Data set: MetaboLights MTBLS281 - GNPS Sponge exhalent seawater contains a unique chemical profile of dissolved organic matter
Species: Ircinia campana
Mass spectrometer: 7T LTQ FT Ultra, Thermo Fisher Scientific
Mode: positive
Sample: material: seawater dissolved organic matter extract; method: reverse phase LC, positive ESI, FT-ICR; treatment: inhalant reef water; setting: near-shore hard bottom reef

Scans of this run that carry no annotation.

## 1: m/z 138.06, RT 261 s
82.0039 : 0.16
95.0237 : 0.10
95.9764 : 0.96
96.9601 : 0.22
108.9791 : 0.11
110.0848 : 0.44
110.9927 : 0.53
119.8979 : 0.83
121.0162 : 1.00
122.9705 : 0.28

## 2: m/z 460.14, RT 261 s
406.0693 : 0.06
415.0716 : 0.18
416.0968 : 0.15
417.2757 : 0.08
424.1812 : 0.20
425.1118 : 0.30
426.9939 : 0.06
441.2149 : 0.24
442.0382 : 1.00
443.0445 : 0.77

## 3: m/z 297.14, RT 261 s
235.0384 : 0.09
236.0837 : 0.05
250.9671 : 0.12
251.9563 : 0.07
253.0235 : 0.10
261.0989 : 0.09
269.0649 : 0.04
278.0732 : 0.10
279.1299 : 1.00
280.0508 : 0.24

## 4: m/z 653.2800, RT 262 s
347.2061 : 0.07
607.2884 : 0.06
608.0485 : 0.08
609.4413 : 0.14
617.0045 : 0.14
618.0648 : 0.07
630.8696 : 0.07
635.0649 : 1.00
635.9657 : 0.27
643.6876 : 0.08

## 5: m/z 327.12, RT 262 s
263.0484 : 0.05
264.9872 : 0.06
266.9905 : 0.04
281.1113 : 0.13
282.2502 : 0.04
283.0623 : 0.07
291.1031 : 0.14
299.0582 : 0.04
309.0857 : 1.00
309.9850 : 0.21

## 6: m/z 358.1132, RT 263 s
296.1122 : 0.05
312.0749 : 0.10
313.0163 : 0.07
314.0205 : 0.07
315.1230 : 0.04
322.0093 : 0.23
322.8683 : 0.08
339.1775 : 0.22
340.0825 : 1.00
341.1028 : 0.22

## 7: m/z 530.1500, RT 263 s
468.0267 : 0.11
470.1544 : 0.07
477.0995 : 0.09
486.1184 : 0.08
493.9951 : 0.26
494.9478 : 0.28
507.7514 : 0.08
511.1384 : 0.20
512.0856 : 1.00
513.2144 : 0.34

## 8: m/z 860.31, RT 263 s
404.4358 : 0.09
503.0524 : 0.10
678.7712 : 0.11
754.4573 : 0.10
779.9185 : 0.11
788.0209 : 0.11
793.8568 : 0.09
816.1606 : 0.18
824.3114 : 0.15
842.1220 : 1.00

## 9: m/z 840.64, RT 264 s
509.9355 : 0.34
515.5489 : 0.26
778.1758 : 0.23
795.2320 : 0.25
795.9958 : 0.45
799.7292 : 0.28
808.1755 : 0.23
821.8216 : 0.84
822.3965 : 1.00
823.3753 : 0.33

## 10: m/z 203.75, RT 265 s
125.9663 : 0.26
158.0838 : 0.11
159.0353 : 0.13
161.0157 : 0.11
162.1764 : 0.14
168.1308 : 0.11
175.1703 : 0.15
176.0910 : 0.25
184.9511 : 0.46
186.0777 : 1.00

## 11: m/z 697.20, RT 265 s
364.1690 : 0.14
535.2902 : 0.08
635.3205 : 0.14
637.0081 : 0.07
643.6945 : 0.08
661.1462 : 0.23
662.0316 : 0.12
679.0740 : 1.00
679.9578 : 0.09
681.3188 : 0.10

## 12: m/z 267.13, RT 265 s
151.0061 : 0.03
205.0310 : 0.05
206.9414 : 0.04
220.9928 : 0.12
222.1198 : 0.04
223.0732 : 0.08
230.9873 : 0.05
239.0379 : 0.04
249.0623 : 1.00
250.0134 : 0.16

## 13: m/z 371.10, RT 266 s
309.1286 : 0.05
310.1759 : 0.04
324.0990 : 0.05
325.0558 : 0.12
326.1302 : 0.06
327.1188 : 0.06
335.0534 : 0.15
352.1333 : 0.35
353.0990 : 1.00
354.1113 : 0.20

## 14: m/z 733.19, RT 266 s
231.0874 : 0.09
435.1998 : 0.11
529.7473 : 0.10
661.5840 : 0.15
671.1746 : 0.16
689.1582 : 0.41
697.1011 : 0.20
714.1387 : 0.30
715.1445 : 1.00
716.1246 : 0.15

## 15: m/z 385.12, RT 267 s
320.9660 : 0.05
323.0153 : 0.03
325.0868 : 0.05
331.1752 : 0.03
339.1333 : 0.12
340.1345 : 0.05
341.2389 : 0.08
349.0482 : 0.12
367.0056 : 1.00
368.0000 : 0.21

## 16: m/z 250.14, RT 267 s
176.0877 : 0.03
190.0602 : 0.09
203.9979 : 0.14
205.1417 : 0.04
206.0492 : 0.12
222.1556 : 0.05
231.2625 : 0.04
232.0961 : 1.00
233.0629 : 0.16
240.8537 : 0.04

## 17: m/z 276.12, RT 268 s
202.1545 : 0.07
214.2091 : 0.07
216.1529 : 0.12
230.0828 : 0.22
232.0121 : 0.17
240.0271 : 0.08
240.8992 : 0.07
248.1836 : 0.10
258.1389 : 1.00
258.9894 : 0.21

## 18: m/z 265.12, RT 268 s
200.8925 : 0.05
204.0983 : 0.03
205.1264 : 0.03
219.0702 : 0.13
220.1522 : 0.03
221.0512 : 0.13
229.0905 : 0.06
237.0940 : 0.04
247.0269 : 1.00
248.0202 : 0.12

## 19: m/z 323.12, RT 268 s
261.1156 : 0.06
263.0223 : 0.05
264.0330 : 0.04
277.1355 : 0.14
279.2391 : 0.11
287.2114 : 0.04
295.0076 : 0.03
304.1160 : 0.04
305.0644 : 1.00
306.0234 : 0.19

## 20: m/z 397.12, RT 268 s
335.2222 : 0.06
337.0318 : 0.04
343.0904 : 0.03
351.1393 : 0.09
352.1654 : 0.04
353.0870 : 0.09
361.1911 : 0.13
378.4402 : 0.09
379.1060 : 1.00
380.0306 : 0.14

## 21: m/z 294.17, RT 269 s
208.0735 : 0.17
234.1204 : 0.11
248.0178 : 0.14
249.0760 : 0.08
250.0855 : 0.24
258.2512 : 0.09
266.0194 : 0.08
275.1295 : 0.07
276.0857 : 1.00
276.9840 : 0.26

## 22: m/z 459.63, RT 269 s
398.0643 : 0.10
414.0686 : 0.14
415.0571 : 0.13
416.2029 : 0.14
423.0772 : 0.23
424.0423 : 0.22
425.0058 : 0.16
441.0789 : 1.00
442.0363 : 0.72
443.1276 : 0.18

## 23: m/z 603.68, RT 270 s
541.1913 : 0.07
557.1522 : 0.09
559.2181 : 0.12
560.1942 : 0.09
566.9805 : 0.23
567.9839 : 0.13
568.8556 : 0.08
585.0118 : 1.00
586.0944 : 0.79
587.1274 : 0.15

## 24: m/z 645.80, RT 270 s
584.1518 : 0.10
592.0468 : 0.12
592.8787 : 0.11
601.1551 : 0.17
609.1475 : 0.10
610.0756 : 0.21
611.1007 : 0.09
627.0820 : 1.00
628.1429 : 0.59
637.1639 : 0.09

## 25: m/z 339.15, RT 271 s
275.1013 : 0.06
277.0591 : 0.06
278.0493 : 0.04
279.2022 : 0.04
293.1574 : 0.11
295.1089 : 0.11
303.0847 : 0.13
320.1010 : 0.04
321.0583 : 1.00
322.1015 : 0.26

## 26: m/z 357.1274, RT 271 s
235.1899 : 0.05
295.0777 : 0.06
297.0398 : 0.05
311.0881 : 0.10
312.1624 : 0.09
313.0987 : 0.14
321.0585 : 0.18
338.1920 : 0.12
338.9847 : 1.00
340.0869 : 0.30

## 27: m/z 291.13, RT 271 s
231.0006 : 0.06
232.0754 : 0.07
245.0921 : 0.38
246.1320 : 0.11
247.1619 : 0.12
255.1881 : 0.17
256.0331 : 0.06
272.1196 : 0.11
273.0792 : 1.00
274.0656 : 0.26

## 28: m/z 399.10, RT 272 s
337.1069 : 0.08
345.2349 : 0.03
353.0369 : 0.13
355.1203 : 0.09
362.9908 : 0.22
364.1210 : 0.04
380.1790 : 0.10
381.0638 : 1.00
382.0880 : 0.20
390.3777 : 0.05

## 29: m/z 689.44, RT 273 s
393.0389 : 0.09
644.3780 : 0.12
645.1938 : 0.26
645.9548 : 0.14
653.4888 : 0.17
654.2637 : 0.13
656.9083 : 0.11
661.8309 : 0.08
671.0731 : 1.00
672.1074 : 0.32

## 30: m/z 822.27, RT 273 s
366.3006 : 0.17
422.2670 : 0.13
621.1505 : 0.12
622.8195 : 0.11
679.9130 : 0.09
742.1352 : 0.14
759.9356 : 0.11
768.9028 : 0.11
778.3605 : 0.32
804.0464 : 1.00

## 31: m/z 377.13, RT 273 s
272.1588 : 0.09
315.1070 : 0.06
331.1806 : 0.11
332.0888 : 0.11
333.1389 : 0.12
341.0198 : 0.17
349.1125 : 0.06
358.1809 : 0.34
359.0237 : 1.00
360.1284 : 0.30

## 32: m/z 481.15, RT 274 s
417.0306 : 0.08
419.0821 : 0.06
435.1230 : 0.10
436.2960 : 0.07
437.2500 : 0.15
444.0835 : 0.08
445.0205 : 0.19
462.1804 : 0.36
463.0925 : 1.00
464.0937 : 0.26

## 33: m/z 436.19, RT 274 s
222.0626 : 0.85
223.0939 : 0.16
364.1192 : 0.18
392.1537 : 0.13
400.0376 : 0.14
400.9147 : 0.12
408.1667 : 0.36
409.2249 : 0.12
418.1199 : 1.00
419.1205 : 0.32

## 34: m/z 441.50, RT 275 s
379.0799 : 0.06
381.1332 : 0.05
395.0633 : 0.11
396.2162 : 0.04
397.1917 : 0.10
405.0410 : 0.17
406.1519 : 0.12
423.0889 : 1.00
424.0860 : 0.54
425.0054 : 0.05

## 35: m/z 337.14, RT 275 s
272.9852 : 0.04
275.1237 : 0.08
277.1099 : 0.04
291.0140 : 0.09
293.1125 : 0.12
301.1089 : 0.07
302.0760 : 0.04
309.1407 : 0.04
319.0594 : 1.00
319.9974 : 0.16

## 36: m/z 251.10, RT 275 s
171.0515 : 0.19
189.0916 : 0.03
205.0018 : 0.05
206.1764 : 0.03
207.1343 : 0.07
215.1034 : 0.09
223.0368 : 0.04
232.0699 : 0.38
233.0355 : 1.00
234.0562 : 0.07

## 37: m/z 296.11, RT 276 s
232.0084 : 0.83
234.0486 : 0.10
236.1172 : 0.10
250.0391 : 0.68
251.1234 : 0.08
252.0393 : 0.15
260.0226 : 0.14
277.1783 : 0.36
278.1138 : 1.00
279.0296 : 0.16

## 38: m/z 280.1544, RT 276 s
192.1300 : 0.06
212.0459 : 0.07
220.1911 : 0.06
222.1123 : 0.13
234.1464 : 0.22
236.0140 : 0.13
238.1337 : 0.06
244.1656 : 0.06
262.0936 : 1.00
262.9676 : 0.18

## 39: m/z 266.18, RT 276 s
150.0081 : 0.22
180.0873 : 0.05
205.9829 : 0.06
220.1175 : 0.18
222.0230 : 0.11
224.0499 : 0.04
230.0815 : 0.07
238.0141 : 0.07
248.0369 : 1.00
249.0460 : 0.10

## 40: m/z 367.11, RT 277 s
305.1438 : 0.06
306.1248 : 0.07
307.1213 : 0.05
321.0808 : 0.12
322.1098 : 0.04
323.1403 : 0.10
331.0564 : 0.09
348.2314 : 0.23
349.0920 : 1.00
350.0504 : 0.22

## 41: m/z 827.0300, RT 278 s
375.9800 : 0.11
500.1172 : 0.10
535.1976 : 0.11
597.3918 : 0.11
765.1291 : 0.20
773.3268 : 0.29
795.2613 : 0.11
808.0303 : 0.31
808.8586 : 1.00
809.6417 : 0.13

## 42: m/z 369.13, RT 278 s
305.0439 : 0.04
307.0714 : 0.05
310.1352 : 0.04
322.9988 : 0.11
324.1384 : 0.06
325.1328 : 0.06
333.0997 : 0.19
350.0318 : 0.13
351.0970 : 1.00
351.9970 : 0.19

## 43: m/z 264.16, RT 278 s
189.9783 : 0.07
202.0896 : 0.06
204.0870 : 0.08
218.1237 : 0.18
218.9893 : 0.08
220.0539 : 0.19
228.0766 : 0.08
236.2233 : 0.07
246.0625 : 1.00
247.0015 : 0.17

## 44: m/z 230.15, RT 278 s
98.0418 : 0.14
125.9421 : 1.00
170.0496 : 0.10
184.1344 : 0.06
188.0750 : 0.05
194.0331 : 0.07
198.1165 : 0.07
202.1322 : 0.06
212.0658 : 0.79
212.9504 : 0.07

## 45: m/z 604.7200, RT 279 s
542.1505 : 0.07
543.2943 : 0.07
559.2858 : 0.10
560.3209 : 0.14
561.1569 : 0.14
568.0408 : 0.16
569.0646 : 0.27
586.0935 : 1.00
587.0076 : 0.86
587.9647 : 0.08

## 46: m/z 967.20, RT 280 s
358.4283 : 0.27
530.5638 : 0.39
768.8349 : 0.63
783.8917 : 0.25
788.6210 : 0.29
887.0385 : 0.53
913.0151 : 0.34
922.9080 : 0.22
931.3069 : 0.51
948.3179 : 1.00

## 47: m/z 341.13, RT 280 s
279.0420 : 0.04
280.1443 : 0.04
281.1137 : 0.04
295.0329 : 0.13
296.1163 : 0.04
297.0991 : 0.09
305.0470 : 0.11
322.1924 : 0.07
323.1051 : 1.00
324.0491 : 0.21

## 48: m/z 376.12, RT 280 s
313.9822 : 0.07
317.0258 : 0.05
330.0878 : 0.14
331.1089 : 0.13
332.1308 : 0.12
340.0408 : 0.12
341.0147 : 0.20
357.1557 : 0.40
358.0221 : 1.00
359.0053 : 0.63

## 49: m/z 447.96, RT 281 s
386.2118 : 0.12
401.1305 : 0.08
402.1439 : 0.10
403.1113 : 0.14
404.0978 : 0.11
412.0463 : 0.20
412.9824 : 0.18
429.0604 : 0.65
430.1204 : 1.00
431.0198 : 0.29

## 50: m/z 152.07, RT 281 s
81.9577 : 0.04
96.0419 : 0.05
106.9038 : 0.04
109.0453 : 0.05
109.8770 : 1.00
110.9322 : 0.09
123.9336 : 0.27
124.9825 : 0.09
134.0270 : 0.40
134.9071 : 0.17

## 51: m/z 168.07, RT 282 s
98.0068 : 0.04
109.0406 : 0.05
112.0355 : 0.08
121.9909 : 0.09
124.0036 : 0.05
125.8828 : 1.00
138.0853 : 0.11
140.0530 : 0.18
149.9571 : 0.70
150.9824 : 0.22

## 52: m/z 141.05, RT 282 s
80.9627 : 0.05
95.0442 : 0.15
96.9602 : 0.13
97.9813 : 0.12
98.8888 : 0.17
100.0276 : 0.05
108.9431 : 0.18
112.8643 : 0.26
122.9420 : 1.00
123.9208 : 0.12

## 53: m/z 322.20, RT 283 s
122.0130 : 0.15
123.0296 : 0.18
192.1576 : 0.88
260.0810 : 0.07
276.1713 : 0.14
278.2035 : 0.09
286.1051 : 0.07
294.1600 : 0.28
304.1262 : 1.00
305.0168 : 0.17

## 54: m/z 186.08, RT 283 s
112.1513 : 0.05
125.0077 : 0.06
125.9653 : 0.18
127.0322 : 0.07
139.9482 : 0.22
141.9078 : 0.21
144.0096 : 0.24
158.1339 : 0.10
167.9867 : 1.00
168.9631 : 0.12

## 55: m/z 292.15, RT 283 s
206.1437 : 0.08
219.0925 : 0.05
230.0515 : 0.07
232.1242 : 0.07
246.0894 : 0.17
248.0916 : 0.13
256.0488 : 0.06
264.2138 : 0.05
274.0805 : 1.00
275.0872 : 0.39

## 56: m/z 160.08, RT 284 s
73.9715 : 0.07
75.9836 : 0.08
86.0051 : 0.07
111.9285 : 0.05
113.9367 : 0.21
118.0188 : 0.11
127.9889 : 0.15
132.0364 : 0.19
142.0044 : 1.00
143.1625 : 0.10

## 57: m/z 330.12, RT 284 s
250.0298 : 0.04
268.0906 : 0.05
270.1875 : 0.04
284.1356 : 0.12
285.0564 : 0.05
286.1740 : 0.07
294.0868 : 0.12
295.0124 : 0.07
312.0458 : 1.00
313.0894 : 0.29

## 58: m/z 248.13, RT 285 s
188.1435 : 0.06
189.0527 : 0.04
190.0405 : 0.06
202.0359 : 0.10
203.0223 : 0.06
204.1210 : 0.15
206.0157 : 0.09
220.1030 : 0.06
230.1018 : 1.00
231.0045 : 0.18

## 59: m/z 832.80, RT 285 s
370.0498 : 0.16
408.9250 : 0.25
416.3317 : 0.14
461.9379 : 0.15
638.4047 : 0.18
752.3167 : 0.20
796.1375 : 0.19
797.0861 : 0.49
813.9966 : 1.00
815.1996 : 0.54

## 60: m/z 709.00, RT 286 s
647.1072 : 0.20
647.8671 : 0.15
654.2194 : 0.11
655.1154 : 0.09
662.4295 : 0.10
664.3447 : 0.18
672.1529 : 0.15
673.2245 : 0.19
690.1127 : 0.56
691.0820 : 1.00

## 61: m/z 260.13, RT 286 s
185.9737 : 0.11
196.1105 : 0.18
198.1157 : 0.13
214.0840 : 0.31
216.0813 : 0.19
224.1525 : 0.14
241.2096 : 0.14
242.0421 : 1.00
243.0780 : 0.22
260.1286 : 0.43

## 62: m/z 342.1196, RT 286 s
280.1153 : 0.06
282.2358 : 0.05
296.0606 : 0.08
297.0847 : 0.05
298.0872 : 0.07
299.0137 : 0.04
306.0559 : 0.10
323.2319 : 0.11
324.1096 : 1.00
325.0930 : 0.22

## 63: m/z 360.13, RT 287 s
297.0283 : 0.05
298.1499 : 0.06
314.0936 : 0.15
315.1434 : 0.07
316.2242 : 0.13
324.1277 : 0.13
325.0013 : 0.12
341.2643 : 0.16
342.0950 : 1.00
343.0297 : 0.52

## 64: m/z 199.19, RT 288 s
106.9422 : 0.13
138.9274 : 0.15
152.9993 : 0.15
154.2024 : 0.13
157.9949 : 0.33
163.0422 : 0.24
167.0415 : 0.11
171.0460 : 0.15
180.9921 : 1.00
182.0900 : 0.34

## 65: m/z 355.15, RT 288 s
282.1179 : 0.05
293.2023 : 0.06
294.0282 : 0.04
309.0818 : 0.10
310.0381 : 0.07
311.1188 : 0.08
319.0821 : 0.12
336.1696 : 0.16
337.0605 : 1.00
338.0204 : 0.22

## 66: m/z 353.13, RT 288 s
291.0301 : 0.06
292.1159 : 0.07
293.0064 : 0.07
307.0263 : 0.11
308.2130 : 0.08
309.1187 : 0.09
317.0493 : 0.12
334.1129 : 0.19
335.0276 : 1.00
336.1193 : 0.17

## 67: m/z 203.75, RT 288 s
126.0215 : 0.26
158.0710 : 0.18
160.1607 : 0.28
160.9987 : 0.13
162.0153 : 0.31
168.0543 : 0.14
174.9824 : 0.20
176.0310 : 0.13
184.9432 : 0.32
185.9813 : 1.00

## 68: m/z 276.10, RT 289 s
216.0101 : 0.09
216.9288 : 0.08
230.0518 : 0.14
231.0200 : 0.08
232.0959 : 0.30
240.1013 : 0.09
248.1350 : 0.07
257.0307 : 0.10
258.0161 : 1.00
258.9874 : 0.28

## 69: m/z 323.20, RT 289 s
123.0051 : 0.07
192.0645 : 0.13
193.1198 : 0.27
261.0983 : 0.06
277.0898 : 0.15
279.1229 : 0.13
287.0073 : 0.11
295.2442 : 0.10
305.0834 : 1.00
306.1706 : 0.12

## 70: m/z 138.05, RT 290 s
56.0730 : 0.08
82.0256 : 0.20
93.9908 : 0.09
94.9114 : 0.08
95.8938 : 1.00
96.9615 : 0.25
109.9928 : 0.60
110.9957 : 0.36
119.9747 : 0.60
121.0557 : 0.39

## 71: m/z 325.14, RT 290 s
263.0456 : 0.06
265.0310 : 0.06
268.0938 : 0.28
269.1473 : 0.40
279.0565 : 0.16
281.1375 : 0.11
289.0904 : 0.10
297.1700 : 0.05
307.0585 : 1.00
308.0273 : 0.31

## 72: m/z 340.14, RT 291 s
278.1038 : 0.08
279.1437 : 0.06
280.1575 : 0.09
294.0980 : 0.15
295.1179 : 0.06
296.0939 : 0.11
304.1242 : 0.19
321.1213 : 0.07
322.0773 : 1.00
322.9462 : 0.23

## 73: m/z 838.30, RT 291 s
366.1734 : 0.09
434.0754 : 0.10
466.9987 : 0.15
478.2381 : 0.09
705.6604 : 0.13
794.1381 : 0.35
802.2424 : 0.20
803.2388 : 0.12
820.0446 : 1.00
820.8509 : 0.12

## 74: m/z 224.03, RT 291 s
150.1423 : 0.06
164.0292 : 0.10
164.9855 : 0.07
178.0522 : 0.18
179.0958 : 0.06
180.0964 : 0.11
196.0021 : 0.08
205.0310 : 1.00
206.0200 : 0.81
206.9646 : 0.06

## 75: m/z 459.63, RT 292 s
413.1992 : 0.09
414.0718 : 0.09
415.0777 : 0.11
416.2972 : 0.08
423.0796 : 0.21
423.9674 : 0.17
425.0714 : 0.11
441.1238 : 1.00
442.0510 : 0.62
442.9892 : 0.10

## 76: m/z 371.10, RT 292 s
307.0392 : 0.04
309.0620 : 0.06
325.0911 : 0.10
326.1070 : 0.07
327.2227 : 0.08
334.9841 : 0.16
336.1993 : 0.06
352.1436 : 0.32
353.0473 : 1.00
354.0693 : 0.22

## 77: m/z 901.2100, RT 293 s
348.3223 : 0.22
432.2113 : 0.24
610.4921 : 0.17
656.4796 : 0.21
839.0255 : 0.43
865.2081 : 0.43
882.1613 : 0.34
882.9601 : 1.00
883.4904 : 0.35
884.0480 : 0.65

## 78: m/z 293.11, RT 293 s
231.1153 : 0.06
233.0723 : 0.05
247.1071 : 0.10
248.1249 : 0.09
249.1364 : 0.10
257.0500 : 0.06
264.9869 : 0.06
274.1492 : 0.15
275.1326 : 1.00
276.1146 : 0.14

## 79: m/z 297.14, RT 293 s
234.9937 : 0.06
236.1031 : 0.05
237.0394 : 0.06
251.0726 : 0.14
252.1490 : 0.06
253.1118 : 0.24
261.0611 : 0.11
278.0822 : 0.17
279.0581 : 1.00
280.0520 : 0.19

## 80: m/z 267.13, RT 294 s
166.0580 : 0.07
179.0496 : 0.05
207.0217 : 0.05
221.0455 : 0.17
222.0745 : 0.04
223.0133 : 0.10
231.0127 : 0.04
239.0169 : 0.06
249.1133 : 1.00
250.0908 : 0.13

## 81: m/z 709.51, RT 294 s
615.2471 : 0.09
665.0441 : 0.26
665.8654 : 0.07
673.1304 : 0.09
673.9878 : 0.17
677.5060 : 0.12
686.7286 : 0.08
691.0431 : 1.00
691.6925 : 0.16
692.2345 : 0.29

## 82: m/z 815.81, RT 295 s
538.1451 : 0.16
753.3025 : 0.35
754.1118 : 0.16
762.0190 : 0.26
770.6154 : 0.17
771.1820 : 0.38
779.6180 : 0.16
797.0821 : 1.00
797.8638 : 0.26
798.3786 : 0.25

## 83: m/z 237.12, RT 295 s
165.9828 : 0.13
175.1031 : 0.07
177.1036 : 0.05
190.9861 : 0.09
192.0046 : 0.04
192.9610 : 0.06
195.0045 : 0.08
208.9855 : 0.08
219.0704 : 1.00
219.9844 : 0.10

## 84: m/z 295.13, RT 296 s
233.0515 : 0.07
234.0902 : 0.05
249.1502 : 0.14
250.1624 : 0.06
251.0851 : 0.17
259.0952 : 0.10
266.9740 : 0.08
276.0654 : 0.13
277.0468 : 1.00
277.9543 : 0.16

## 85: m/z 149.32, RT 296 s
105.0848 : 0.32
105.9880 : 0.16
106.9544 : 0.35
107.9622 : 0.27
119.0352 : 0.21
120.8447 : 1.00
127.1030 : 0.15
131.0688 : 0.99
132.0646 : 0.54
140.1453 : 0.33

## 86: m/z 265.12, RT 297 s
191.0551 : 0.03
203.1353 : 0.04
205.0466 : 0.04
218.9884 : 0.09
221.0093 : 0.17
229.0386 : 0.06
235.1215 : 0.03
237.2761 : 0.10
247.0902 : 1.00
248.1024 : 0.13

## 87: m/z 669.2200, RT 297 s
430.0070 : 0.06
505.1449 : 0.07
607.2377 : 0.10
623.1354 : 0.08
625.3362 : 0.16
626.1743 : 0.07
633.2280 : 0.20
634.0328 : 0.07
650.9888 : 1.00
651.9621 : 0.30

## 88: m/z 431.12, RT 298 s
369.0727 : 0.08
384.9761 : 0.17
386.0859 : 0.06
387.1690 : 0.09
388.1744 : 0.06
395.1408 : 0.20
396.0807 : 0.11
412.2360 : 0.26
413.0228 : 1.00
414.0833 : 0.33

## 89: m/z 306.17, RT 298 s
246.0377 : 0.10
260.2348 : 0.16
261.1369 : 0.08
262.0510 : 0.23
271.0698 : 0.08
274.1583 : 0.15
278.0671 : 0.09
287.1502 : 0.12
288.1365 : 1.00
289.0329 : 0.33

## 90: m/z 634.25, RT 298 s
562.8557 : 0.06
571.0984 : 0.08
572.2253 : 0.06
575.1616 : 0.08
580.8026 : 0.11
589.9702 : 0.12
598.1540 : 0.16
599.1277 : 0.10
616.0918 : 1.00
616.9622 : 0.46

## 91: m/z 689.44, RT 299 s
343.1247 : 0.07
556.9957 : 0.07
609.2414 : 0.13
628.1705 : 0.08
643.0703 : 0.10
652.8677 : 0.13
654.0316 : 0.09
671.0906 : 1.00
672.0735 : 0.26
679.9084 : 0.06

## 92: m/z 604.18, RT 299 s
524.0471 : 0.11
550.1636 : 0.08
558.1010 : 0.08
560.1672 : 0.12
568.0811 : 0.15
569.0773 : 0.17
571.9339 : 0.13
585.2732 : 0.20
586.0778 : 1.00
586.9937 : 0.41

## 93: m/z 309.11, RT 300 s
247.0488 : 0.07
248.1069 : 0.05
263.0738 : 0.09
264.1397 : 0.07
265.1161 : 0.22
273.0800 : 0.15
281.0854 : 0.05
290.1101 : 0.21
291.0852 : 1.00
292.0566 : 0.15

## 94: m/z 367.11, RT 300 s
305.0980 : 0.05
307.1304 : 0.04
320.2998 : 0.05
321.1185 : 0.12
322.1025 : 0.07
323.0933 : 0.08
331.0976 : 0.07
348.0832 : 0.18
349.0463 : 1.00
350.0788 : 0.24

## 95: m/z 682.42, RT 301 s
594.1262 : 0.10
638.1047 : 0.18
639.1173 : 0.17
646.0367 : 0.16
647.0120 : 0.16
650.9797 : 0.14
664.0577 : 1.00
664.9445 : 0.26
665.5046 : 0.12
672.9397 : 0.10

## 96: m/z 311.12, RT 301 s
237.1330 : 0.06
247.2353 : 0.04
249.0161 : 0.11
251.0921 : 0.04
265.0995 : 0.11
266.0216 : 0.04
267.0536 : 0.13
275.2127 : 0.13
293.0783 : 1.00
294.1397 : 0.18

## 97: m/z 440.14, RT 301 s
376.0108 : 0.05
378.0210 : 0.07
394.0950 : 0.12
395.1863 : 0.09
396.1072 : 0.06
404.1129 : 0.16
405.0201 : 0.13
421.1822 : 0.14
422.0601 : 1.00
423.0392 : 0.39

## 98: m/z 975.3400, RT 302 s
462.7606 : 0.31
621.1966 : 0.33
675.8378 : 0.45
805.4001 : 0.84
807.2809 : 0.49
876.1604 : 0.51
886.5637 : 0.30
893.1262 : 0.57
956.8416 : 1.00
958.1442 : 0.41

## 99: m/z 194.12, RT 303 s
131.0159 : 0.02
147.9927 : 1.00
152.8214 : 0.03
166.1634 : 0.02
176.0220 : 0.24

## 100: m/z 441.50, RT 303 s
379.1367 : 0.06
382.0701 : 0.07
394.9368 : 0.14
396.1725 : 0.06
397.0505 : 0.08
405.0068 : 0.18
406.0618 : 0.11
423.1245 : 1.00
424.0955 : 0.56
425.0054 : 0.06

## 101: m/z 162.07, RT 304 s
115.9339 : 0.04
118.9024 : 0.42
119.9436 : 1.00
134.0753 : 0.05
138.0080 : 0.09
140.9048 : 0.02
143.9980 : 0.10
144.9942 : 0.08

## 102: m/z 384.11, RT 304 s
252.0617 : 1.00
302.2006 : 0.05
322.1275 : 0.07
338.1238 : 0.08
339.0926 : 0.06
340.2039 : 0.07
348.0677 : 0.14
349.0673 : 0.07
366.0792 : 0.87
367.0128 : 0.22

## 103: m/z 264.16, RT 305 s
204.1860 : 0.06
215.0650 : 0.28
218.1180 : 0.14
219.1192 : 0.05
220.1052 : 0.08
232.0134 : 0.08
236.0722 : 0.06
246.0283 : 1.00
246.9770 : 0.10
264.1575 : 0.20

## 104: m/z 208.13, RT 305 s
130.9312 : 0.68
148.0586 : 0.08
148.9590 : 0.31
151.9272 : 0.07
162.1302 : 0.15
164.0983 : 0.10
166.0354 : 0.15
180.0641 : 0.15
189.9797 : 1.00
190.9770 : 0.11

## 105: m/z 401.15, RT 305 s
259.1281 : 0.03
355.1082 : 0.07
356.2729 : 0.05
357.2081 : 0.14
365.0365 : 0.18
373.0891 : 0.04
382.3506 : 0.08
383.0858 : 1.00
384.1414 : 0.25
392.2427 : 0.04

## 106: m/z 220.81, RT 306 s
174.0780 : 0.12
175.0386 : 0.22
176.0867 : 0.12
177.1002 : 0.11
177.9823 : 0.14
179.0690 : 0.13
191.9918 : 0.13
193.0377 : 0.14
202.0620 : 0.62
203.0143 : 1.00

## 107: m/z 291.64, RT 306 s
230.1837 : 0.07
232.0564 : 0.06
245.1167 : 0.10
246.1183 : 0.16
247.1133 : 0.12
248.0360 : 0.08
256.0119 : 0.06
273.0254 : 0.58
274.1294 : 1.00
274.9910 : 0.06

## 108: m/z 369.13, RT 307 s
307.1200 : 0.04
309.2426 : 0.05
322.1105 : 0.05
323.1039 : 0.14
324.1358 : 0.05
325.1479 : 0.07
333.0404 : 0.16
350.1300 : 0.20
351.0233 : 1.00
352.0899 : 0.17

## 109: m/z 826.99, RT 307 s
765.0204 : 0.33
780.9174 : 0.20
782.1605 : 0.52
783.3206 : 0.27
790.1697 : 0.24
791.0808 : 0.92
808.2712 : 1.00
808.8604 : 0.40
809.3978 : 0.46
817.9774 : 0.38

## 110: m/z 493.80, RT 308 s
432.1843 : 0.09
447.1913 : 0.09
448.1648 : 0.07
449.1946 : 0.19
450.2132 : 0.10
457.0741 : 0.09
458.0521 : 0.19
475.1611 : 1.00
476.0811 : 0.83
477.0077 : 0.17

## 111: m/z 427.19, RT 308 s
353.1821 : 0.03
365.1105 : 0.03
381.0475 : 0.10
382.1708 : 0.04
383.2108 : 0.09
391.0648 : 0.19
392.1094 : 0.03
408.4891 : 0.08
409.0618 : 1.00
409.9681 : 0.19

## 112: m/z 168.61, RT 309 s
111.0512 : 0.24
111.9704 : 0.19
123.1128 : 0.16
125.9724 : 0.69
135.9998 : 0.18
138.0584 : 0.15
139.9535 : 0.31
140.9445 : 0.20
149.9738 : 1.00
150.9445 : 0.77

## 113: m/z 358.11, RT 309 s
296.0351 : 0.05
312.0692 : 0.08
313.1225 : 0.09
314.2210 : 0.08
322.0270 : 0.15
323.0124 : 0.11
330.1837 : 0.04
339.1717 : 0.14
340.0438 : 1.00
340.9811 : 0.30

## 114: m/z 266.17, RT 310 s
180.0974 : 0.07
192.1779 : 0.04
198.0285 : 0.04
206.1010 : 0.05
220.1427 : 0.14
222.1212 : 0.12
230.0296 : 0.09
238.2565 : 0.08
248.0470 : 1.00
248.9799 : 0.16

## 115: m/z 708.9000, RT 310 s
592.0712 : 0.08
629.2344 : 0.18
654.2998 : 0.12
664.1670 : 0.09
665.1312 : 0.08
672.3758 : 0.14
673.4428 : 0.13
674.4789 : 0.08
690.1092 : 0.92
691.0706 : 1.00

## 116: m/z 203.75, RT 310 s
157.0874 : 0.11
158.1499 : 0.08
159.0547 : 0.06
159.9794 : 0.06
161.1021 : 0.09
174.9472 : 0.09
176.0701 : 0.25
184.9775 : 1.00
186.0067 : 0.65
187.0497 : 0.15

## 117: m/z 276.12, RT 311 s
214.1220 : 0.06
216.1148 : 0.10
217.0426 : 0.05
230.1044 : 0.23
232.0975 : 0.18
240.2495 : 0.13
248.1569 : 0.07
257.1086 : 0.07
258.1142 : 1.00
259.1091 : 0.24

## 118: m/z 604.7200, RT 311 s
497.1224 : 0.09
532.8893 : 0.06
542.1135 : 0.10
551.5839 : 0.06
560.3057 : 0.24
561.2176 : 0.18
567.9502 : 0.14
569.0997 : 0.32
586.0876 : 1.00
587.1070 : 0.77
